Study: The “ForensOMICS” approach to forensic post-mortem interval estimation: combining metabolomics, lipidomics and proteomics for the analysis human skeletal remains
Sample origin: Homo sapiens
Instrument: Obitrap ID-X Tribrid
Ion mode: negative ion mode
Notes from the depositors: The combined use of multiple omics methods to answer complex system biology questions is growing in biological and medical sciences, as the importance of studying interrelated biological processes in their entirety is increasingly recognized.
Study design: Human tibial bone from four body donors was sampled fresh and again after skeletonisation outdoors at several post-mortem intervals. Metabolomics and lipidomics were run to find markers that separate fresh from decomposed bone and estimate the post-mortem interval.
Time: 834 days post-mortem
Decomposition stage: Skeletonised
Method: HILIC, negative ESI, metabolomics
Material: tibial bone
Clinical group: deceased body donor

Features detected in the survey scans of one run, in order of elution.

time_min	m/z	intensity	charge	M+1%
7.47	962.628	8.1e4	1	53
7.47	840.622	7.2e4	1	28
7.47	864.639	6.8e4	1	46
7.47	899.578	6.4e4	-	-
7.47	778.602	6.2e4	-	-
7.47	535.383	4.3e4	-	-
7.47	488.321	3.8e4	-	-
7.47	886.660	3.5e4	1	60
7.47	967.565	2.8e4	-	-
7.50	595.447	1.1e5	1	43
7.51	961.625	1.3e5	-	-
7.51	720.504	9.0e4	1	43
7.51	915.636	8.1e4	-	-
7.51	966.561	4.3e4	-	-
7.51	710.362	2.9e4	-	-
7.52	898.575	1.3e5	-	-
7.52	935.610	1.2e5	-	-
7.52	813.604	1.0e5	1	48
7.52	587.429	8.4e4	-	-
7.52	531.370	6.1e4	1	28
7.52	889.620	5.4e4	-	-
7.52	536.392	4.3e4	-	-
7.52	687.542	3.8e4	-	-
7.52	710.563	2.9e4	-	-
7.53	547.507	5.4e4	-	-
7.54	828.628	3.0e4	-	-
7.54	860.645	3.0e4	-	-
7.55	812.608	1.2e5	-	-
7.55	709.559	4.2e4	-	-
7.55	673.559	3.9e4	-	-
7.55	588.432	3.4e4	-	-
7.55	890.624	3.3e4	-	-
7.56	837.581	1.5e5	1	47
7.56	936.612	6.0e4	-	-
7.56	730.573	4.3e4	-	-
7.57	690.505	6.5e4	-	-
7.57	827.625	5.7e4	-	-
7.57	869.594	3.5e4	-	-
7.58	810.950	3.1e4	-	-
7.58	570.508	2.9e4	-	-
7.59	776.956	1.0e5	2	77
7.59	748.428	3.0e4	-	-
7.60	1091.237	1.5e5	1	76
7.60	1116.256	1.0e5	1	101
7.60	884.734	4.6e4	1	75
7.61	742.536	1.4e5	1	49
7.61	1089.238	1.3e5	1	95
7.61	1167.252	5.1e4	1	75
7.61	589.444	4.2e4	-	-
7.62	716.520	1.3e5	1	50
7.62	543.439	3.7e4	-	-
7.63	853.640	6.0e4	1	60
7.63	735.575	4.1e4	1	56
7.63	681.505	4.1e4	-	-
7.64	887.460	4.6e4	-	-
7.65	530.368	1.6e5	-	-
7.65	483.326	1.3e5	-	-
7.65	517.297	8.7e4	1	31
7.65	684.337	6.8e4	-	-
7.65	798.423	5.9e4	-	-
7.65	761.590	5.2e4	1	38
7.65	873.606	4.6e4	1	83
7.65	840.469	4.2e4	1	49
7.65	789.562	3.6e4	1	66
7.65	491.315	3.2e4	-	-
7.65	765.633	3.1e4	-	-
7.66	497.297	1.6e5	1	39
7.66	845.414	6.1e4	-	-
7.66	824.539	4.8e4	1	52
7.66	441.279	4.3e4	-	-
7.66	411.268	4.0e4	-	-
7.66	912.603	3.8e4	-	-
7.66	789.472	3.1e4	-	-
7.66	651.368	3.1e4	-	-
7.67	648.368	1.1e5	-	-
7.67	570.464	3.9e4	-	-
7.68	580.492	7.3e4	-	-
7.68	590.488	6.5e4	-	-
7.68	617.509	3.3e4	1	58
7.69	705.577	3.4e4	-	-
7.69	756.461	3.0e4	-	-
7.70	707.591	1.2e5	1	42
7.71	648.487	1.5e5	-	-
7.71	723.532	8.0e4	1	53
7.71	735.648	4.5e4	-	-
7.71	377.299	3.5e4	-	-
7.71	721.607	2.9e4	-	-
7.72	616.428	1.6e5	1	44
7.72	694.490	1.5e5	1	51
7.72	595.485	1.3e5	-	-
7.72	748.573	1.1e5	1	49
7.72	626.536	9.1e4	1	51
7.72	690.532	6.4e4	-	-
7.72	577.485	4.2e4	-	-
7.72	831.688	3.3e4	-	-
7.72	620.461	3.0e4	-	-
7.72	624.864	2.9e4	-	-
7.72	718.482	5.6e4	1	69
7.72	640.466	5.5e4	1	63
7.72	789.610	3.7e4	-	-
7.72	786.839	3.6e4	-	-
7.72	708.453	3.5e4	-	-
7.73	634.471	7.8e4	1	43
7.73	583.456	5.6e4	-	-
7.73	724.439	3.3e4	-	-
7.74	652.501	1.3e5	1	23
7.74	712.465	8.3e4	1	61
7.74	619.429	5.9e4	-	-
7.74	596.488	5.6e4	-	-
7.74	572.427	5.1e4	-	-
7.74	623.524	4.3e4	-	-
7.74	586.499	3.5e4	-	-
7.74	556.878	3.4e4	-	-
7.76	699.491	1.2e5	-	-
7.76	772.591	8.5e4	1	49
7.76	649.490	5.8e4	-	-
7.76	656.882	5.2e4	-	-
7.76	724.869	3.2e4	-	-
7.76	831.559	4.2e4	-	-
7.77	851.598	3.8e4	1	67
7.77	832.561	3.8e4	-	-
7.77	661.534	3.7e4	-	-
7.77	570.508	3.4e4	3	75
7.77	612.518	3.3e4	-	-
7.77	535.507	3.3e4	-	-
7.77	913.596	3.3e4	-	-
7.77	921.707	3.2e4	-	-
7.77	553.327	2.9e4	-	-
7.77	769.446	2.8e4	-	-
7.78	634.514	1.1e5	1	44
7.78	845.597	6.1e4	-	-
7.78	890.616	4.3e4	-	-
7.78	874.609	3.2e4	-	-
7.78	638.829	3.2e4	-	-
7.80	818.588	5.2e4	-	-
7.80	602.501	4.5e4	-	-
7.80	787.606	3.1e4	-	-
7.81	492.187	4.4e4	-	-
7.81	453.924	2.9e4	-	-
7.82	466.171	1.1e5	1	28
7.82	759.521	5.1e4	-	-
7.82	873.666	4.0e4	-	-
7.82	658.560	3.6e4	-	-
7.83	731.601	7.5e4	1	50
7.83	919.595	4.6e4	1	84
7.83	867.631	2.8e4	-	-
7.84	830.588	7.3e4	1	37
7.84	647.534	5.7e4	1	59
7.84	877.550	5.4e4	1	77
7.84	844.603	5.1e4	-	-
7.84	755.543	4.2e4	-	-
7.84	512.176	3.9e4	-	-
7.84	529.424	3.7e4	-	-
7.84	776.811	3.3e4	-	-
7.84	721.572	3.1e4	-	-
7.86	708.612	6.1e4	1	48
7.86	879.593	4.5e4	1	46
7.86	730.537	3.0e4	-	-
7.87	631.489	1.6e5	-	-
7.87	699.476	1.3e5	-	-
7.87	673.461	9.4e4	1	39
7.87	605.474	9.1e4	-	-
7.87	667.446	5.8e4	1	41
7.87	829.434	5.5e4	1	43
7.87	749.549	5.5e4	-	-
7.87	735.431	5.0e4	1	38
7.87	748.551	4.3e4	-	-
7.87	698.583	3.7e4	1	55
7.87	897.420	3.6e4	1	51
7.87	767.463	3.3e4	1	58
7.87	871.405	3.2e4	-	-
7.87	863.641	3.0e4	-	-
7.88	1009.861	8.2e4	1	80
7.88	895.775	8.1e4	1	69
7.88	983.845	8.1e4	1	68
7.88	844.412	6.7e4	-	-
7.88	869.759	6.6e4	-	-
7.88	870.762	6.2e4	1	38
7.88	650.366	6.1e4	-	-
7.88	803.418	5.0e4	1	58
7.88	676.390	4.3e4	-	-
7.88	797.590	4.2e4	-	-
7.88	663.431	3.2e4	-	-
7.88	967.814	2.9e4	-	-
7.89	618.520	1.2e5	1	43
7.89	639.557	1.1e5	-	-
7.89	666.576	8.8e4	-	-
7.89	693.459	6.2e4	1	55
7.89	761.447	4.6e4	-	-
7.89	763.456	4.2e4	-	-
7.89	886.459	3.8e4	-	-
7.89	652.560	3.4e4	-	-
7.89	835.450	3.4e4	-	-
7.89	913.603	3.0e4	-	-
7.90	750.550	3.3e4	-	-
7.91	635.570	8.8e4	1	43
7.91	789.609	7.9e4	1	43
7.91	755.350	4.6e4	-	-
7.92	667.579	4.0e4	-	-
7.92	942.776	3.7e4	-	-
7.92	705.530	4.3e4	1	45
7.92	630.521	4.0e4	-	-
7.92	640.432	3.3e4	1	52
7.94	640.552	9.9e4	-	-
7.94	531.439	4.7e4	1	40
7.94	943.779	3.2e4	-	-
7.94	640.492	2.9e4	-	-
7.95	841.639	4.7e4	-	-
7.97	603.481	3.9e4	-	-
8.00	517.297	8.5e4	-	-
8.00	412.121	8.0e4	-	-
8.00	898.750	7.0e4	1	74
8.00	709.360	5.9e4	1	56
8.00	846.413	3.5e4	-	-
8.00	638.534	3.1e4	-	-
8.00	688.570	2.8e4	-	-
8.01	596.523	1.6e5	1	48
8.01	661.552	5.0e4	1	54
8.01	835.551	4.3e4	1	50
8.01	637.321	3.5e4	1	53
8.01	614.534	3.1e4	-	-
8.01	791.602	2.9e4	-	-
8.02	597.426	1.3e5	1	38
8.02	586.494	9.6e4	-	-
8.02	471.382	7.0e4	1	30
8.02	721.433	5.5e4	-	-
8.02	588.492	3.5e4	-	-
8.02	886.575	3.2e4	1	64
8.03	784.555	1.5e5	1	60
8.03	623.450	8.6e4	-	-
8.03	722.434	5.7e4	-	-
8.03	882.544	5.3e4	-	-
8.03	799.426	4.2e4	-	-
8.03	1009.860	4.1e4	1	63
8.03	685.560	3.1e4	-	-
8.03	685.340	3.1e4	-	-
8.03	613.421	2.9e4	-	-
8.03	696.505	2.9e4	-	-
8.04	609.507	1.6e5	1	42
8.04	652.510	1.2e5	1	50
8.04	624.447	8.2e4	1	39
8.04	581.524	7.5e4	1	57
8.04	623.534	5.5e4	1	32
8.04	675.531	4.7e4	1	39
8.04	827.585	3.9e4	-	-
8.04	893.608	3.5e4	1	64
8.05	881.542	5.6e4	-	-
8.05	895.775	3.4e4	-	-
8.05	737.428	2.9e4	-	-
8.06	571.495	4.8e4	-	-
8.07	886.749	1.1e5	1	60
8.07	725.606	3.3e4	-	-
8.08	705.437	1.7e5	1	65
8.09	618.520	7.9e4	1	60
8.09	665.577	3.7e4	-	-
8.10	645.539	4.6e4	1	45
8.10	856.603	3.8e4	-	-
8.10	675.601	3.2e4	1	55
8.12	562.820	2.9e4	-	-
8.13	589.517	6.3e4	1	48
8.13	605.334	6.2e4	-	-
8.13	377.242	3.1e4	-	-
8.14	1165.255	1.5e5	1	73
8.14	801.570	3.7e4	1	76
8.14	572.479	2.9e4	-	-
8.15	1190.275	8.3e4	1	106
8.16	1163.256	1.1e5	1	101
8.16	664.510	6.7e4	1	34
8.17	635.533	3.4e4	-	-
8.18	626.534	6.3e4	-	-
8.19	730.537	7.8e4	1	48
8.19	616.505	3.6e4	-	-
8.19	899.637	3.2e4	-	-
8.20	640.549	4.5e4	1	58
8.21	627.532	3.5e4	-	-
8.22	601.513	1.2e5	1	32
8.22	698.500	8.2e4	1	63
8.22	756.549	7.0e4	1	41
8.22	962.674	4.1e4	1	49
8.23	549.523	1.5e5	1	39
8.23	959.335	7.8e4	1	50
8.23	652.510	4.1e4	-	-
8.23	515.894	3.2e4	-	-
8.23	491.445	3.2e4	-	-
8.23	617.508	2.9e4	-	-
8.24	523.507	1.7e5	1	42
8.24	781.579	1.0e5	1	52
8.24	609.344	9.4e4	1	49
8.24	1014.705	5.7e4	1	52
8.24	733.580	2.9e4	-	-
8.24	599.317	7.3e4	1	45
8.25	484.328	5.4e4	-	-
8.26	737.591	1.4e5	1	40
8.26	771.552	3.8e4	-	-
8.26	377.242	3.1e4	-	-
8.27	848.642	4.4e4	1	50
8.27	988.690	3.5e4	1	75
8.29	832.604	1.1e5	1	37
8.29	965.615	3.0e4	-	-
8.29	1007.587	2.9e4	-	-
8.30	763.607	1.1e5	1	52
8.30	939.599	5.8e4	1	67
8.31	610.539	1.2e5	1	35
8.31	687.429	3.8e4	-	-
8.31	793.597	3.5e4	1	56
8.31	809.613	3.5e4	-	-
8.31	589.445	3.2e4	-	-
8.31	518.300	2.9e4	-	-
8.32	575.538	1.3e5	1	43
8.32	570.337	4.3e4	-	-
8.32	739.535	2.9e4	-	-
8.33	991.631	9.5e4	1	74
8.33	775.572	6.6e4	1	57
8.33	1059.616	4.0e4	1	66
8.33	377.299	3.3e4	-	-
8.33	1127.604	3.2e4	-	-
8.33	491.400	3.0e4	-	-
8.34	845.628	5.2e4	1	58
8.34	985.613	3.8e4	1	68
8.34	870.754	3.4e4	1	76
8.34	795.631	3.1e4	-	-
8.35	491.315	3.2e4	-	-
8.37	725.606	6.1e4	-	-
8.38	701.591	8.3e4	1	43
8.39	965.614	5.1e4	1	57
8.39	815.585	4.0e4	-	-
8.39	744.552	2.9e4	-	-
8.40	897.627	1.3e5	1	56
8.40	797.397	6.2e4	-	-
8.40	822.610	5.1e4	-	-
8.40	430.926	3.8e4	-	-
8.40	375.255	3.2e4	-	-
8.41	737.591	7.5e4	1	64
8.41	628.549	5.6e4	1	36
8.41	631.601	4.5e4	-	-
8.41	656.523	3.2e4	1	56
8.41	819.611	3.1e4	1	60
8.42	732.437	1.3e5	-	-
8.42	798.423	7.0e4	-	-
8.42	612.387	3.2e4	-	-
8.43	691.596	1.2e5	1	37
8.43	643.374	5.9e4	-	-
8.43	747.427	5.1e4	-	-
8.43	618.520	4.0e4	-	-
8.43	723.406	3.4e4	-	-
8.43	489.284	3.3e4	-	-
8.43	833.563	3.1e4	-	-
8.44	763.607	1.2e5	1	64
8.44	631.344	4.8e4	1	65
8.45	482.331	1.3e5	-	-
8.45	720.407	1.1e5	-	-
8.45	598.539	8.3e4	1	43
8.45	733.610	6.3e4	1	47
8.45	519.388	6.1e4	-	-
8.45	658.485	5.1e4	-	-
8.45	588.510	5.1e4	-	-
8.45	811.623	3.4e4	1	59
8.45	589.514	3.2e4	-	-
8.46	789.622	1.0e5	1	61
8.46	739.622	4.6e4	1	53
8.46	775.552	3.3e4	1	54
8.46	615.529	2.8e4	-	-
8.47	781.568	3.7e4	-	-
8.47	747.592	3.0e4	-	-
8.48	757.616	8.3e4	1	51
8.51	722.406	5.6e4	-	-
8.51	1034.731	4.8e4	-	-
8.51	734.555	4.3e4	-	-
8.51	444.889	4.0e4	-	-
8.51	534.282	3.4e4	-	-
8.52	651.602	1.6e5	1	46
8.52	661.523	7.0e4	1	58
8.52	735.550	3.6e4	1	56
8.52	973.662	2.9e4	1	62
8.53	862.658	8.7e4	1	54
8.53	641.573	8.5e4	1	43
8.53	668.591	5.8e4	1	50
8.53	767.578	3.9e4	-	-
8.54	733.552	8.8e4	-	-
8.54	926.781	7.5e4	1	50
8.54	637.586	6.3e4	1	42
8.54	760.571	3.4e4	-	-
8.55	800.622	6.5e4	1	48
8.55	494.833	3.2e4	-	-
8.56	623.517	4.8e4	1	52
8.56	776.606	3.3e4	-	-
8.56	495.360	2.8e4	-	-
8.57	649.550	1.6e5	1	47
8.57	1166.051	7.0e4	1	81
8.57	644.459	6.4e4	1	44
8.57	722.521	5.2e4	-	-
8.58	704.545	5.4e4	-	-
8.58	564.533	5.0e4	-	-
8.58	852.652	4.5e4	-	-
8.58	676.516	4.2e4	1	53
8.58	746.514	3.7e4	-	-
8.58	918.648	3.0e4	-	-
8.58	689.565	3.0e4	-	-
8.58	740.497	3.0e4	-	-
8.59	732.551	4.4e4	-	-
